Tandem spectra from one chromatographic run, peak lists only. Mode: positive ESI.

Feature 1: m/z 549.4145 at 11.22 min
133.086[100.0]
144.076[90.6]
155.097[12.2]
166.089[59.7]
177.111[59.1]
188.102[22.6]
199.095[12.8]
210.115[14.1]
221.137[35.6]
265.162[11.5]
333.187[35.7]
375.198[12.5]
377.212[54.9]
419.224[15.3]
421.241[25.9]
457.314[11.4]
471.327[11.5]
525.287[42.7]

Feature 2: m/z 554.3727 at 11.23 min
133.086[2.4]
144.076[2.2]
166.089[1.3]
177.112[1.8]
188.101[0.7]
221.140[0.6]
331.169[0.5]
333.189[0.8]
377.214[1.8]
419.225[0.7]
421.240[0.9]
525.288[1.1]
554.372[100.0]

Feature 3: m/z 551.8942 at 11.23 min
133.086[100.0]
144.076[58.5]
166.089[46.8]
177.111[94.9]
188.102[38.6]
210.116[22.4]
221.139[20.5]
333.188[32.6]
377.213[39.6]
419.226[17.2]
421.239[30.7]
463.252[14.9]
481.258[16.5]
507.273[13.0]
513.377[12.6]
525.284[43.8]
526.290[13.9]
543.380[13.7]

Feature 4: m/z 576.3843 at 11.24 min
133.089[2.6]
144.077[2.4]
177.112[3.2]
333.188[2.1]
377.211[3.0]
421.242[2.0]
569.312[2.0]
576.384[100.0]

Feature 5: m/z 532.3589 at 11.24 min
102.068[1.0]
133.085[2.4]
144.077[3.0]
166.090[1.3]
177.111[4.0]
188.101[1.9]
199.095[0.6]
221.140[1.2]
333.187[1.0]
377.213[1.6]
391.188[0.6]
421.243[1.2]
463.247[0.7]
481.259[0.6]
485.343[0.6]
525.289[1.2]
526.296[0.8]
532.358[100.0]

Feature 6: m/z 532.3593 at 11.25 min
133.086[2.5]
144.076[2.2]
166.089[1.2]
177.112[1.7]
188.102[0.6]
199.093[0.5]
221.138[0.7]
333.188[0.9]
377.214[1.9]
378.218[0.7]
419.224[0.7]
421.240[0.9]
479.248[0.5]
481.261[0.7]
525.289[1.4]
526.294[0.7]
532.360[100.0]

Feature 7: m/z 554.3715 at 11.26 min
133.086[2.9]
144.078[3.6]
166.089[1.3]
177.111[1.5]
221.137[1.3]
333.188[1.0]
377.217[1.7]
421.242[1.0]
523.265[1.2]
525.285[2.1]
551.391[3.8]
551.630[1.5]
552.393[3.1]
552.611[1.7]
554.372[100.0]

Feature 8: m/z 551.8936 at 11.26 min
97.101[15.8]
133.086[100.0]
144.076[52.5]
166.089[29.5]
177.112[48.9]
188.100[23.1]
221.140[37.9]
333.190[41.8]
334.193[14.5]
377.214[31.8]
525.286[21.5]
526.287[14.5]

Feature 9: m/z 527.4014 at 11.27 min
131.070[12.1]
133.086[100.0]
144.076[70.4]
166.089[43.7]
177.111[87.2]
188.102[14.6]
199.094[11.6]
221.139[29.9]
289.165[17.3]
333.186[26.0]
375.198[11.9]
377.213[50.6]
419.222[18.8]
421.238[25.9]
463.252[12.6]
481.259[23.9]
499.360[12.3]
525.288[43.4]

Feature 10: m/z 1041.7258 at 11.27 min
1041.726[100.0]

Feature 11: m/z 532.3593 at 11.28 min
131.071[0.9]
133.086[4.4]
144.076[3.5]
166.090[1.5]
177.112[3.2]
178.115[0.7]
221.138[1.0]
333.187[2.3]
375.199[0.8]
377.215[2.0]
421.241[1.1]
465.271[0.8]
471.325[1.0]
481.264[1.4]
482.259[0.9]
499.359[0.8]
525.284[3.1]
532.359[100.0]

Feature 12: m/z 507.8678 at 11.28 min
102.069[15.1]
133.086[100.0]
144.077[80.8]
166.091[38.9]
177.112[67.6]
178.116[18.3]
188.103[20.6]
221.138[42.7]
333.187[43.1]
377.216[41.9]
413.287[15.1]
419.231[19.6]
421.239[34.3]
437.232[26.2]
441.317[16.6]
465.272[15.1]
481.263[62.5]
482.267[15.0]

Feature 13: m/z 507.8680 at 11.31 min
117.091[19.3]
131.073[12.5]
133.086[76.2]
144.075[60.2]
166.089[51.3]
177.111[100.0]
221.139[16.3]
333.187[39.4]
377.215[49.6]
378.219[12.4]
419.225[18.1]
421.240[53.1]
437.239[20.4]
465.261[13.9]
471.323[13.5]
481.263[59.7]
482.260[23.6]
485.343[20.6]

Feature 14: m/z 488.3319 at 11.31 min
133.085[6.4]
144.079[5.4]
166.088[1.7]
177.111[4.3]
221.139[2.0]
333.186[3.0]
377.213[1.9]
481.262[4.7]
482.266[2.4]
488.333[100.0]

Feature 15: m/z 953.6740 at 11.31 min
133.087[0.7]
177.113[0.7]
221.136[0.8]
949.720[0.6]
950.723[0.6]
953.675[100.0]

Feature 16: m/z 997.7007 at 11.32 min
177.112[3.3]
997.700[100.0]

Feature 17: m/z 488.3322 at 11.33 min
133.087[4.9]
144.076[3.5]
166.087[1.6]
177.111[2.9]
199.091[1.7]
289.168[1.2]
377.214[2.1]
427.306[1.1]
437.233[2.6]
469.357[1.1]
481.261[4.0]
482.269[1.7]
486.358[1.0]
488.332[100.0]

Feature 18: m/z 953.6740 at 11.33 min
133.087[1.7]
177.112[0.9]
949.725[0.9]
950.717[0.8]
953.674[100.0]

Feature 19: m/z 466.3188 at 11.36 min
437.239[6.3]
466.318[100.0]

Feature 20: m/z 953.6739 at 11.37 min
865.621[4.5]
866.628[4.7]
953.675[100.0]

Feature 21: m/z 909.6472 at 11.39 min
133.086[1.2]
909.649[100.0]

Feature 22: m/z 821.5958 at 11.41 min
821.596[100.0]

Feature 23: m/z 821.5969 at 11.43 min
177.111[0.6]
821.596[100.0]

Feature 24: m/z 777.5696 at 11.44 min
777.570[100.0]

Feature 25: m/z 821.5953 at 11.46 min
819.540[1.2]
821.593[100.0]

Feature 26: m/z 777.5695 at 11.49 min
184.074[0.8]
775.500[0.7]
775.541[1.0]
777.570[100.0]

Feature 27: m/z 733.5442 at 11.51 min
733.544[100.0]

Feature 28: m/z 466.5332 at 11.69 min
242.284[6.1]
466.533[100.0]

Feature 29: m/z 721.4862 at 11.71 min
171.100[3.2]
211.093[8.1]
311.292[4.2]
437.217[8.5]
438.218[4.2]
511.394[3.1]
533.382[16.8]
534.388[5.4]
719.401[6.5]
719.503[2.7]
721.486[100.0]

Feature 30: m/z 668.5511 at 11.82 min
283.262[19.2]
308.264[11.6]
309.275[9.3]
311.294[85.4]
312.294[20.2]
666.642[19.9]
668.550[100.0]

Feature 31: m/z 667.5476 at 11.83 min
283.259[7.5]
284.264[4.2]
307.262[3.1]
309.277[4.2]
311.293[29.6]
312.297[8.8]
667.548[100.0]

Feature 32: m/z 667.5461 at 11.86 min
283.260[5.8]
284.263[3.9]
309.279[2.7]
311.293[20.4]
312.298[4.5]
665.513[1.8]
667.549[100.0]

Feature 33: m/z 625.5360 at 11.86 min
255.231[9.0]
269.249[7.2]
282.278[4.8]
283.264[19.3]
623.435[5.2]
623.521[57.2]
625.536[100.0]

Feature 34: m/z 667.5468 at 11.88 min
283.262[1.9]
284.263[2.6]
311.294[19.5]
312.297[3.0]
665.516[1.8]
667.546[100.0]

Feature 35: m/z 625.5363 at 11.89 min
255.232[11.9]
269.246[9.9]
270.250[4.1]
282.275[7.8]
283.261[13.7]
284.262[4.3]
297.272[4.4]
623.519[59.5]
625.534[100.0]

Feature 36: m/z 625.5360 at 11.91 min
255.232[7.0]
269.248[5.3]
282.276[3.4]
283.266[7.0]
321.322[4.5]
623.520[72.1]
625.536[100.0]

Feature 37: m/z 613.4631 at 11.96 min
199.166[3.4]
255.233[4.9]
283.262[5.4]
307.263[4.0]
613.465[100.0]

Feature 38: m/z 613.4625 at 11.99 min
283.260[6.5]
307.263[7.1]
611.424[4.8]
613.462[100.0]

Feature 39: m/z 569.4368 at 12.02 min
264.267[15.4]
265.273[3.9]
383.330[33.1]
384.332[11.8]
566.619[13.0]
567.404[5.6]
567.626[11.1]
569.437[100.0]

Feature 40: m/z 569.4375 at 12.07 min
236.239[6.2]
264.267[6.8]
265.271[4.3]
292.294[5.8]
383.328[5.5]
566.620[13.5]
567.627[7.3]
569.436[100.0]

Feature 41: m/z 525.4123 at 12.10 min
524.356[4.0]
524.870[4.8]
525.411[100.0]

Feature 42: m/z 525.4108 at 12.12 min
524.353[9.1]
524.858[4.9]
525.351[3.1]
525.411[100.0]

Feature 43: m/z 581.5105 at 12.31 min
185.153[6.9]
199.167[14.2]
579.496[52.7]
581.509[100.0]

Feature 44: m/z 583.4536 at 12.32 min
580.495[8.6]
581.509[96.5]
583.453[100.0]

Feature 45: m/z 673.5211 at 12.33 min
283.262[5.5]
670.492[5.2]
671.504[5.5]
673.521[100.0]

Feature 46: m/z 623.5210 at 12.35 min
177.111[1.3]
621.466[1.8]
623.521[100.0]

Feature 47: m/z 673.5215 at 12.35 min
283.259[4.3]
670.489[3.9]
673.522[100.0]

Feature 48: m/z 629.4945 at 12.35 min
283.263[2.3]
627.484[8.4]
629.496[100.0]

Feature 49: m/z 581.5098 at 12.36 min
171.136[3.3]
579.495[37.6]
581.510[100.0]

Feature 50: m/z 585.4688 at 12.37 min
582.513[8.2]
583.454[14.0]
583.514[5.4]
585.470[100.0]

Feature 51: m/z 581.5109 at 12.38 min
579.494[44.5]
581.509[100.0]

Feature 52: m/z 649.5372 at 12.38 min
647.444[5.8]
649.537[100.0]

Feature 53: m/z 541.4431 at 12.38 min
538.590[3.2]
539.426[51.7]
539.591[2.7]
541.443[100.0]

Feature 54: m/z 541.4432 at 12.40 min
539.427[56.5]
539.591[2.8]
541.443[100.0]

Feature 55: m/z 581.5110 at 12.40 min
579.495[44.9]
581.510[100.0]

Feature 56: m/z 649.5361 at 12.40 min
647.484[5.3]
649.537[100.0]

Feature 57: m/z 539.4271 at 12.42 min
471.335[3.9]
539.427[100.0]

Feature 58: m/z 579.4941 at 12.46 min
227.199[6.2]
579.495[100.0]

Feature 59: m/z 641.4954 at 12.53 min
283.262[27.0]
284.266[6.0]
309.275[3.9]
311.293[5.0]
638.542[7.4]
639.473[6.1]
639.516[5.3]
641.497[100.0]

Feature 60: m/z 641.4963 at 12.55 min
283.262[24.8]
284.268[8.1]
311.290[5.1]
638.542[6.1]
639.474[5.3]
639.528[5.7]
641.496[100.0]

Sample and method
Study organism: Homo sapiens
Mass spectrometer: maXis
Sample: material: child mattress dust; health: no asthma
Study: Mattress Dust
